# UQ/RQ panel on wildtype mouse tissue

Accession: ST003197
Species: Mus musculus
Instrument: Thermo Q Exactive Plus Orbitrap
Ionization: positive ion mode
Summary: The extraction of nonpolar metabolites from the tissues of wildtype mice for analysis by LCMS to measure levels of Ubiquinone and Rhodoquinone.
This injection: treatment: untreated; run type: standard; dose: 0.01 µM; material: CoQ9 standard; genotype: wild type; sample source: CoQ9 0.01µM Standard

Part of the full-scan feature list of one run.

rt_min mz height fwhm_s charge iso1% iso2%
8.29 685.4 1.1e5 2 - - -
8.30 612.6 7.5e4 2 1 38 -
8.32 603.5 6.5e4 3 - - -
8.35 685.4 1.1e5 5 - - -
8.35 612.6 6.7e4 3 1 47 -
8.38 612.6 6.3e4 2 - - -
8.40 701.4 1.2e5 1 - - -
8.40 612.6 6.2e4 1 - - -
8.43 612.6 7.5e4 3 - - -
8.43 933.7 6.7e4 170 - - -
8.43 680.5 5.5e4 1 - - -
8.44 663.5 1.6e5 8 - - -
8.44 701.4 1.5e5 6 - - -
8.44 685.4 1.1e5 2 1 46 -
8.44 680.5 6.7e4 4 - - -
8.46 893.7 1.4e5 258 - - -
8.46 907.7 1.0e5 162 - - -
8.46 867.7 8.7e4 313 1 59 -
8.46 910.7 8.4e4 175 - - -
8.46 603.5 7.1e4 4 1 40 -
8.46 702.4 6.9e4 8 - - -
8.47 612.6 8.0e4 2 1 37 -
8.49 685.4 1.1e5 3 1 45 -
8.53 685.4 9.7e4 3 - - -
8.53 612.6 6.9e4 3 - - -
8.56 685.4 9.6e4 1 - - -
8.57 663.5 1.2e5 1 - - -
8.58 921.7 1.0e5 211 - - -
8.58 612.6 8.1e4 3 1 51 -
8.58 702.4 7.6e4 1 1 9 -
8.58 664.5 7.8e4 1 - - -
8.60 663.5 1.5e5 10 - - -
8.60 685.4 1.2e5 2 - - -
8.60 612.6 8.9e4 2 1 42 -
8.62 680.5 6.4e4 9 - - -
8.63 612.6 6.1e4 1 - - -
8.65 612.6 7.5e4 2 1 41 -
8.67 612.6 8.4e4 2 1 42 18
8.68 919.7 1.0e5 311 - - -
8.69 685.4 9.2e4 2 - - -
8.70 701.4 9.2e4 1 - - -
8.72 612.6 6.9e4 1 - - -
8.72 702.4 5.5e4 2 - - -
8.75 685.5 8.5e4 1 1 61 -
8.76 612.6 7.5e4 2 1 48 -
8.76 603.5 7.2e4 18 - - -
8.77 685.4 1.1e5 6 - - -
8.77 702.4 6.6e4 6 - - -
8.78 615.6 5.6e4 9 - - -
8.79 612.6 7.5e4 1 - - -
8.83 612.6 7.4e4 4 - - -
8.86 680.5 5.9e4 1 - - -
8.88 615.6 6.3e4 8 - - -
8.89 680.5 6.1e4 6 - - -
8.90 909.7 1.4e5 170 - - -
8.90 911.7 1.3e5 170 1 57 -
8.90 935.7 8.8e4 175 - - -
8.90 612.6 8.7e4 1 1 42 -
8.90 883.7 8.3e4 90 1 64 -
8.90 937.7 8.2e4 170 1 58 -
8.90 603.5 7.5e4 9 - - -
8.90 885.7 7.3e4 143 1 52 -
8.90 908.7 5.4e4 75 - - -
8.90 913.7 7.5e4 206 1 49 -
8.91 894.7 9.4e4 211 - - -
8.91 891.7 8.5e4 293 - - -
8.92 612.6 8.0e4 5 - - -
8.93 603.5 7.7e4 1 - - -
8.95 603.5 7.9e4 4 - - -
8.97 680.5 5.8e4 2 - - -
8.97 664.5 7.8e4 1 - - -
8.99 612.6 7.0e4 1 1 45 -
9.00 612.6 6.0e4 1 - - -
9.01 603.5 6.4e4 2 - - -
9.06 612.6 7.7e4 3 1 43 -
9.06 615.6 6.1e4 4 - - -
9.11 612.6 6.2e4 3 1 44 -
9.11 680.5 6.0e4 5 - - -
9.11 685.4 7.8e4 1 - - -
9.14 685.4 9.7e4 3 - - -
9.14 603.5 7.3e4 14 - - -
9.15 663.5 1.3e5 6 - - -
9.15 612.6 7.8e4 3 1 39 -
9.15 701.4 1.2e5 34 - - -
9.17 615.6 5.7e4 8 - - -
9.19 685.4 9.7e4 4 - - -
9.19 612.6 5.7e4 1 1 47 -
9.23 612.6 6.0e4 3 1 48 24
9.27 680.5 5.9e4 16 - - -
9.29 685.5 8.1e4 1 - - -
9.29 615.6 6.0e4 13 - - -
9.30 612.6 7.2e4 5 - - -
9.31 603.5 6.4e4 4 - - -
9.35 612.6 6.1e4 2 - - -
9.37 663.5 1.2e5 6 - - -
9.37 612.6 6.4e4 1 - - -
9.42 664.5 7.9e4 1 - - -
9.42 615.6 5.8e4 5 - - -
9.43 663.5 1.3e5 13 - - -
9.44 685.4 9.7e4 7 1 34 -
9.44 702.4 5.9e4 4 - - -
9.45 612.6 6.8e4 3 1 43 -
9.46 612.6 6.5e4 1 1 43 20
9.49 615.6 5.9e4 3 - - -
9.51 603.5 6.5e4 21 1 43 -
9.51 895.7 1.5e5 224 1 55 -
9.51 893.7 1.4e5 50 - - -
9.52 612.6 6.7e4 4 1 48 -
9.53 680.5 5.8e4 9 - - -
9.56 612.6 6.2e4 1 1 41 -
9.57 612.6 6.6e4 1 1 44 -
9.58 612.6 5.9e4 2 1 49 -
9.60 685.4 8.5e4 2 - - -
9.60 680.5 5.8e4 2 - - -
9.61 612.6 6.0e4 3 1 45 -
9.62 615.6 6.2e4 8 - - -
9.68 663.5 1.2e5 4 - - -
9.68 612.6 6.2e4 1 1 49 -
9.69 603.5 6.2e4 1 - - -
9.69 615.6 6.4e4 3 - - -
9.70 787.6 6.2e4 1 - - -
9.71 760.6 1.2e5 1 - - -
9.75 663.5 5.7e4 3 - - -
9.75 758.6 8.1e4 1 - - -
9.76 812.6 8.5e4 14 - - -
9.76 761.6 9.9e4 4 - - -
9.76 814.6 9.4e4 9 - - -
9.76 944.5 5.7e4 4 1 61 -
9.77 786.6 3.0e5 4 1 50 -
9.77 788.6 2.9e5 17 1 49 13
9.77 812.6 7.6e4 1 - - -
9.77 760.6 2.1e5 9 1 45 27
9.77 758.6 8.8e4 2 - - -
9.78 837.5 7.2e4 9 1 45 15
9.78 786.6 2.9e5 2 - - -
9.79 758.6 7.4e4 3 - - -
9.79 836.5 1.4e5 8 - - -
9.80 761.6 7.9e4 1 - - -
9.81 887.6 7.6e4 3 - - -
9.81 627.5 1.8e5 8 1 47 27
9.84 887.6 7.8e4 11 - - -
9.85 758.6 5.8e4 1 - - -
9.87 761.6 5.9e4 1 - - -
9.90 786.6 1.8e5 2 - - -
9.91 627.5 1.6e5 5 - - -
9.91 760.6 1.2e5 3 - - -
9.92 761.6 5.5e4 1 - - -
9.94 786.6 1.8e5 3 - - -
9.94 761.6 5.7e4 3 - - -
10.02 909.5 8.0e4 3 - - -
10.06 760.6 9.3e4 1 - - -
10.06 904.6 6.5e4 6 - - -
10.09 760.6 1.1e5 2 - - -
10.10 760.6 1.1e5 1 - - -
10.11 627.5 1.4e5 11 - - -
10.11 760.6 1.2e5 2 - - -
10.13 786.6 1.7e5 2 - - -
10.14 760.6 1.2e5 1 - - -
10.15 786.6 1.6e5 1 - - -
10.16 760.6 1.3e5 7 1 45 -
10.17 786.6 1.7e5 1 - - -
10.18 761.6 5.8e4 3 - - -
10.19 786.6 1.8e5 2 - - -
10.21 758.6 5.6e4 3 - - -
10.24 786.6 1.7e5 3 - - -
10.25 786.6 1.7e5 2 - - -
10.28 627.5 1.3e5 1 - - -
10.30 627.5 1.3e5 1 - - -
10.30 760.6 1.2e5 2 1 49 -
10.30 836.5 6.2e4 10 - - -
10.30 758.6 5.5e4 3 - - -
10.31 760.6 1.2e5 2 - - -
10.32 627.5 1.3e5 10 - - -
10.33 786.6 1.6e5 1 - - -
10.33 786.6 1.7e5 1 - - -
10.33 761.6 5.6e4 2 - - -
10.37 760.6 1.3e5 8 - - -
10.37 786.6 1.6e5 0 - - -
10.38 786.6 1.6e5 1 - - -
10.39 761.6 5.6e4 5 - - -
10.42 786.6 1.6e5 2 - - -
10.42 836.5 5.5e4 1 - - -
10.45 786.6 1.5e5 2 - - -
10.46 836.5 5.6e4 1 - - -
10.48 836.5 5.6e4 11 - - -
10.48 786.6 1.5e5 1 - - -
10.49 786.6 1.6e5 2 - - -
10.50 760.6 1.1e5 1 - - -
10.52 786.6 1.6e5 3 - - -
10.54 760.6 1.1e5 3 - - -
10.56 786.6 1.5e5 1 - - -
10.58 786.6 1.6e5 1 - - -
10.59 663.5 5.5e4 1 - - -
10.59 760.6 1.1e5 2 - - -
10.60 786.6 1.6e5 2 - - -
10.62 786.6 1.6e5 4 - - -
10.64 760.6 1.1e5 2 - - -
10.65 761.6 5.7e4 5 - - -
10.65 663.5 6.0e4 2 1 61 -
10.66 627.5 1.3e5 10 - - -
